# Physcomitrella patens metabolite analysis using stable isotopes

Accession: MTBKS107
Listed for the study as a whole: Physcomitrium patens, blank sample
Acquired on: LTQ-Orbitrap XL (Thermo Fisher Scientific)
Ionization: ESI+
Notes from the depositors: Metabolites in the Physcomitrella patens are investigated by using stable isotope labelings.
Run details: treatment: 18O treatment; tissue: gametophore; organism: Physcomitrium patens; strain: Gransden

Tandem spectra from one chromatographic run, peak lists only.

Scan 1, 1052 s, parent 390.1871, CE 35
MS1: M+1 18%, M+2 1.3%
132.1166:8 165.1723:6 261.1467:100 372.3058:7 372.9544:4

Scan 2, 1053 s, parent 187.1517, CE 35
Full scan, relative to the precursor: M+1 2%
97.0259:17 114.9683:29 124.9621:23 129.0435:9 142.9673:23 145.9246:100 163.9082:8 169.1755:11

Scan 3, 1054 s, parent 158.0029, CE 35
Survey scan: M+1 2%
107.0203:25 117.0364:100

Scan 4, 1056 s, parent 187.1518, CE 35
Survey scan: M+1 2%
97.0443:17 115.0588:30 125.0833:27 129.0059:10 143.0016:23 145.9417:100 163.9653:9 169.1589:14

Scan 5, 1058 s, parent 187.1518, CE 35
88.0937:7 97.0876:14 114.9653:31 125.1034:24 128.9598:9 143.0077:22 145.9918:100 163.9587:10 169.1713:11

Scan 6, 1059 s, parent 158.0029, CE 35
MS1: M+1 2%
107.0332:29 117.0654:100

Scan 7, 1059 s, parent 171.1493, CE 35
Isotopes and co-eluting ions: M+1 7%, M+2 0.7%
101.0244:5 110.9725:5 125.0839:9 127.1181:6 129.0367:10 129.9636:21 135.1678:12 139.1414:100 143.1600:14 153.1374:70

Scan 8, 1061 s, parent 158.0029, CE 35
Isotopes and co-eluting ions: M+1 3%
107.0430:27 117.0295:100

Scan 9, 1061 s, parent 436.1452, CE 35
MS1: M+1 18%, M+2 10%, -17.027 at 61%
195.1017:13 237.0363:4 382.9665:23 390.8698:10 418.0526:16 418.8971:100

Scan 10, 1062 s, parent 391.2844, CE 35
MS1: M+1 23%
149.0449:100 167.0587:28 261.2852:6 262.2379:5 278.8680:34 332.3248:12 373.0158:8 382.0988:4

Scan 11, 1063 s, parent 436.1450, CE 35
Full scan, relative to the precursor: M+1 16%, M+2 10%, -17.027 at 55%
195.1619:13 383.1103:19 390.8743:28 417.1549:6 418.2186:20 418.8510:100

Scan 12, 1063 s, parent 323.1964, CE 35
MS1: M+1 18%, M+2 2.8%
161.1944:9 207.1882:15 208.0099:17 277.0637:26 278.2533:20 279.1713:16 281.9300:15 301.0338:24 305.1266:100 306.0554:40

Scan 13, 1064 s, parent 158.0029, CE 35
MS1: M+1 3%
107.0320:29 116.9889:100

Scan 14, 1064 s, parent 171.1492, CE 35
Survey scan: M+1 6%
72.1002:17 89.1205:100 139.0682:8 153.1127:5

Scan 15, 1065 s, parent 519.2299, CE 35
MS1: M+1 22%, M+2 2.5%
261.0982:53 262.1759:6 390.1326:100 391.1219:16 501.2357:4

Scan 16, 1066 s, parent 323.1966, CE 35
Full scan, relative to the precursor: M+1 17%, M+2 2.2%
114.1446:100

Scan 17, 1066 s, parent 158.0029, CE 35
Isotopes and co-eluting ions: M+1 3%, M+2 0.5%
107.0334:28 117.0555:100

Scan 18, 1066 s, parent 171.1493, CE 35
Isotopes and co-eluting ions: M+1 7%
73.0386:13 77.0270:11 111.0065:12 125.0673:14 127.0698:5 130.0833:28 135.1484:17 139.1379:45 143.0317:22 153.1478:100

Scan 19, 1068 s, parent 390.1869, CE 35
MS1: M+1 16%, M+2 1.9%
132.1126:8 248.9248:9 261.1234:100 262.1458:7 265.9694:4

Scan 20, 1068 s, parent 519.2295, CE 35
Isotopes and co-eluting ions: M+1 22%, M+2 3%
261.1385:57 390.1369:100 501.1528:5

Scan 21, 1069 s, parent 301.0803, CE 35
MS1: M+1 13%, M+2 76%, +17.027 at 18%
163.0741:62 165.0847:100 283.0728:14

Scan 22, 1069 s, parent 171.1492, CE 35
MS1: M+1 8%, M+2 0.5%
77.0760:8 83.1037:5 95.0827:7 125.0612:9 129.1180:20 130.0340:37 135.1687:13 139.1080:29 143.1476:23 153.0771:100

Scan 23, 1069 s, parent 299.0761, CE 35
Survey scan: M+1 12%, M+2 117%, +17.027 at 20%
163.0547:100 281.0669:9

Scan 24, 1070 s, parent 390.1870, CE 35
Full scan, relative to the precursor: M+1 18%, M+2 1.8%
132.1329:8 248.8626:9 261.1180:100 262.2236:7

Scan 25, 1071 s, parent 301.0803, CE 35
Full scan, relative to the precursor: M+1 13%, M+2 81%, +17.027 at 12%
163.0775:58 165.1053:100 283.1988:10

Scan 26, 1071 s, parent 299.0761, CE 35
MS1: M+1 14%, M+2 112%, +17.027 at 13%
163.0346:100 281.1783:8

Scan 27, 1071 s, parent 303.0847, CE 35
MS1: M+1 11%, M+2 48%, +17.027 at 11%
165.0880:100 167.0533:59 285.2573:10

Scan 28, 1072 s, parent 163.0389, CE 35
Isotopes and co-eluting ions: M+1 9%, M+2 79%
107.1196:13 135.1199:13 145.0811:100

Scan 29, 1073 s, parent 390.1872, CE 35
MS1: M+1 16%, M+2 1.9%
132.1298:9 249.1301:8 261.0893:100 262.1855:10 266.0230:4

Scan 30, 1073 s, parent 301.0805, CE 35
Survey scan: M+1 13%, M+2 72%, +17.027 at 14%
163.1581:59 165.0723:100 283.1656:14

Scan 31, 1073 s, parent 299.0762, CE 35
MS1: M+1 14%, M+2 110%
163.0537:100 281.2140:5

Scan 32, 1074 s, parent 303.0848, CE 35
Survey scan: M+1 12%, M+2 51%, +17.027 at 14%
163.1476:4 165.1285:100 167.1679:55 285.1661:18

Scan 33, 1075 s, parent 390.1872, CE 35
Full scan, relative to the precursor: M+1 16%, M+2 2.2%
132.1145:8 165.1676:4 248.9594:6 261.0959:100 262.1362:9 372.0904:6

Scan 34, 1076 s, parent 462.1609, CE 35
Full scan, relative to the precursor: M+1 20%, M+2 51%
147.1139:100 281.9103:13 282.7988:57 444.0968:5 452.8272:7

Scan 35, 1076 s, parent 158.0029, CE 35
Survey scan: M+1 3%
107.0540:28 117.0115:100

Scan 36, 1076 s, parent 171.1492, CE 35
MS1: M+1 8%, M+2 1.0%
72.1037:16 89.1264:100 153.1961:7

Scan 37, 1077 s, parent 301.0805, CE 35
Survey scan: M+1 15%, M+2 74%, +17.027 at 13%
163.0605:70 165.0894:100 281.2396:6 282.2287:7 283.1995:28 291.8994:5

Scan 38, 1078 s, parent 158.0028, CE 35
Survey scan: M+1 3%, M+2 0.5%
97.0013:37 107.0322:31 115.0244:6 117.0029:100 117.9951:5 128.9047:4 139.0283:7

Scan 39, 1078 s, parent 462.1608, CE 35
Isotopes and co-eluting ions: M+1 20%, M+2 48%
147.0863:100 281.2362:4 282.7425:67 444.0220:10

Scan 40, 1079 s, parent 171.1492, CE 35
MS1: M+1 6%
73.0549:19 113.1059:10 115.1498:7 125.1663:14 127.0648:13 130.1264:26 153.1081:100 161.1200:7 161.8642:4

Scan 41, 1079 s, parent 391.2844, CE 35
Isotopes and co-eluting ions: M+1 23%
149.0131:100 166.2047:6 167.1042:18 261.1723:19 262.1937:18 278.9034:32 372.3069:4 373.2183:8 373.9714:4 382.4013:5

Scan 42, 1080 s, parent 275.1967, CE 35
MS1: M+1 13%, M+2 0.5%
100.1098:100 170.1271:13 229.1753:21 231.1440:17

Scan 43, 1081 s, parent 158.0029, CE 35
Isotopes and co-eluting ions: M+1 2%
106.9864:29 116.9874:100

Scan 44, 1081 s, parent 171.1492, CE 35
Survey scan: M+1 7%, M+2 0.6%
83.0112:5 92.0829:8 101.0861:19 111.1287:7 129.0572:15 130.1105:45 143.1295:26 153.1762:100 156.1744:11

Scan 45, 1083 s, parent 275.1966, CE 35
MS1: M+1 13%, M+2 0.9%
100.1074:100 101.1398:4 170.1013:14 229.1910:17 231.2212:13

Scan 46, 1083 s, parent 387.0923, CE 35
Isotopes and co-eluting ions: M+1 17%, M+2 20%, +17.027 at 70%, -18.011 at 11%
126.9638:11 145.1222:4 230.9360:32 248.2978:7 249.0285:40 332.9556:6 350.2585:16 350.9698:67 368.8110:100 378.2955:7

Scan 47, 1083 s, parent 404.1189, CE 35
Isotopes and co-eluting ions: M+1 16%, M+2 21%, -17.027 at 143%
248.8351:5 350.7989:12 368.9234:9 385.9642:16 386.7641:100

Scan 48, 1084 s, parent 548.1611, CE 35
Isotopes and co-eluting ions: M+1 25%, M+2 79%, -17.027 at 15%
265.0881:6 282.9575:5 377.1146:27 395.0163:100 459.0173:7 495.0084:21 512.4592:24 513.1668:58 530.1447:5 530.8057:9

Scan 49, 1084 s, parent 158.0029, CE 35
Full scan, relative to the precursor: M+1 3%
107.0700:27 117.0480:100

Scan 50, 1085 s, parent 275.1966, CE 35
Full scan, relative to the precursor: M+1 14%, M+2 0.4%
100.1122:100 101.1173:6 170.1244:15 229.2511:21 231.1399:12

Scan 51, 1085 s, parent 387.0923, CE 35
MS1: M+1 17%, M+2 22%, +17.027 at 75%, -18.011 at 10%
127.0385:13 144.9885:7 230.9745:37 248.1996:8 248.8698:49 333.0981:7 350.7386:84 368.8460:100 377.7817:12

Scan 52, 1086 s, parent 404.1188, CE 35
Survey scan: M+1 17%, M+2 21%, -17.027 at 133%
249.0668:4 350.7242:10 368.9909:7 386.6758:100

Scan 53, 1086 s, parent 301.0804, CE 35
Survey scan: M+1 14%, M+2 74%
163.0526:56 165.0591:100 193.1791:9 250.2935:19 283.2341:10

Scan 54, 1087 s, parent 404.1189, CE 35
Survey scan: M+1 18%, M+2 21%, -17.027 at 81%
248.9483:4 350.8135:11 369.0285:6 386.1733:18 386.8289:100

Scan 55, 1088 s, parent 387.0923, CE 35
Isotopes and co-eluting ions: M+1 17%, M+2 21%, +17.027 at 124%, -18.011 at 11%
127.0162:11 212.8991:5 230.9249:41 248.2317:9 249.0372:46 332.9670:6 341.1422:10 350.2787:18 350.8979:71 368.8102:100

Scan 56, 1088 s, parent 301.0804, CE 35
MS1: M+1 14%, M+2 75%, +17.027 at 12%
163.0892:60 165.0500:100 193.1156:14 193.8215:5 250.3038:14 283.0792:8

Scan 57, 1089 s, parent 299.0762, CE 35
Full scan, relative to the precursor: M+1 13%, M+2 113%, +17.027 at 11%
163.0627:100 253.1677:5 281.0070:6

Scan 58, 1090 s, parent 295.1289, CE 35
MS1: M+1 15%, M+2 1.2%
120.1107:24 166.0952:100 167.1357:7 238.0499:7 278.1823:8

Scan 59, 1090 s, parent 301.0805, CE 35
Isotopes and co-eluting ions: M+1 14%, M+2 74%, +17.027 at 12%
163.0808:61 165.0548:100 283.1451:8

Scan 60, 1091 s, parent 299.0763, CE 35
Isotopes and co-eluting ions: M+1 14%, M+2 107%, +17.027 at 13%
163.0394:100 253.0067:4 281.2283:6
